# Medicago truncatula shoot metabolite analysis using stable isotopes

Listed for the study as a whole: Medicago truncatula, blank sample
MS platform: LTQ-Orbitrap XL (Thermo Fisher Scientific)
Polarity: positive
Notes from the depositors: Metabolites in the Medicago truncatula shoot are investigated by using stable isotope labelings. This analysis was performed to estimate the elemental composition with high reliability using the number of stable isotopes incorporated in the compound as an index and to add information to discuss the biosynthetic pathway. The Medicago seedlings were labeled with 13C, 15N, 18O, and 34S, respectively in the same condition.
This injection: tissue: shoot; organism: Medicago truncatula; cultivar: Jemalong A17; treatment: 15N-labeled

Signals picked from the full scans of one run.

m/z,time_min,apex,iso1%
843.439,24.77,1.3e5,41
580.247,24.77,1.2e5,-
415.161,24.77,1.1e5,-
563.190,24.81,4.7e5,26
377.181,24.81,3.0e5,-
1121.539,24.81,2.6e5,61
473.202,24.81,2.3e5,19
1121.575,24.81,2.2e5,64
490.229,24.81,2.0e5,20
647.272,24.81,1.9e5,-
1353.634,24.81,1.2e5,76
651.259,24.81,1.2e5,-
603.214,24.88,2.2e5,-
533.130,24.88,1.4e5,-
735.256,24.92,4.4e5,33
519.332,24.92,3.0e5,33
186.956,24.92,2.6e5,-
1407.605,24.92,2.5e5,66
929.475,24.92,1.9e5,49
158.961,24.92,1.8e5,-
720.275,24.92,1.8e5,75
153.959,24.92,1.7e5,-
111.020,24.92,1.1e5,-
589.195,24.96,5.9e5,27
409.207,24.96,5.2e5,20
867.299,24.96,3.7e5,35
426.234,24.96,3.0e5,21
1386.125,24.96,2.9e5,44
1061.518,24.96,2.8e5,58
431.189,24.96,2.6e5,16
353.144,24.96,2.4e5,17
588.198,24.96,1.8e5,-
335.134,24.96,1.8e5,-
249.061,24.96,1.6e5,-
454.265,24.96,1.2e5,-
402.176,25.00,1.6e5,-
459.223,25.00,1.4e5,-
388.161,25.00,1.4e5,-
624.229,25.04,5.3e5,24
341.139,25.04,3.6e5,21
727.294,25.04,2.6e5,69
1415.635,25.04,2.3e5,-
311.128,25.04,1.5e5,-
177.149,25.07,7.1e5,-
226.078,25.07,3.5e5,-
415.182,25.07,2.9e5,-
608.202,25.07,2.6e5,24
339.202,25.07,1.6e5,-
606.277,25.07,1.4e5,-
218.567,25.07,1.3e5,-
959.513,25.07,1.1e5,-
295.103,25.07,1.1e5,-
215.573,25.10,1.4e5,-
373.147,25.10,1.2e5,-
175.148,25.14,3.4e5,16
481.205,25.14,3.3e5,21
715.263,25.14,3.1e5,34
368.192,25.14,3.0e5,16
712.273,25.14,2.5e5,51
747.302,25.14,1.6e5,42
516.208,25.14,1.4e5,24
743.315,25.14,1.1e5,63
572.292,25.17,7.0e5,25
555.266,25.17,4.3e5,28
353.145,25.17,2.2e5,-
499.203,25.17,1.7e5,-
490.229,25.17,1.5e5,23
577.248,25.17,1.4e5,-
297.110,25.17,1.2e5,-
681.385,25.21,1.6e5,40
1416.629,25.25,6.8e5,63
1135.518,25.25,4.6e5,59
1421.585,25.25,1.4e5,64
989.460,25.25,1.2e5,48
474.234,25.28,7.3e5,27
439.197,25.28,7.2e5,26
248.081,25.28,6.7e5,24
525.364,25.28,3.5e5,27
440.250,25.28,3.2e5,17
913.407,25.28,3.1e5,48
209.154,25.28,1.8e5,15
421.186,25.28,1.7e5,-
495.154,25.28,1.3e5,-
947.379,25.28,1.2e5,97
476.181,25.28,1.1e5,-
646.268,25.31,7.1e5,71
1270.608,25.31,6.7e5,68
535.145,25.31,4.3e5,32
552.172,25.31,2.5e5,30
191.143,25.31,2.4e5,-
1275.563,25.31,1.7e5,67
874.368,25.31,1.4e5,78
990.492,25.31,1.3e5,57
455.316,25.31,1.2e5,-
735.256,25.35,5.3e5,31
139.287,25.35,1.7e5,-
611.364,25.35,1.5e5,-
569.281,25.35,1.3e5,-
1254.083,25.35,1.1e5,41
929.475,25.39,3.8e5,46
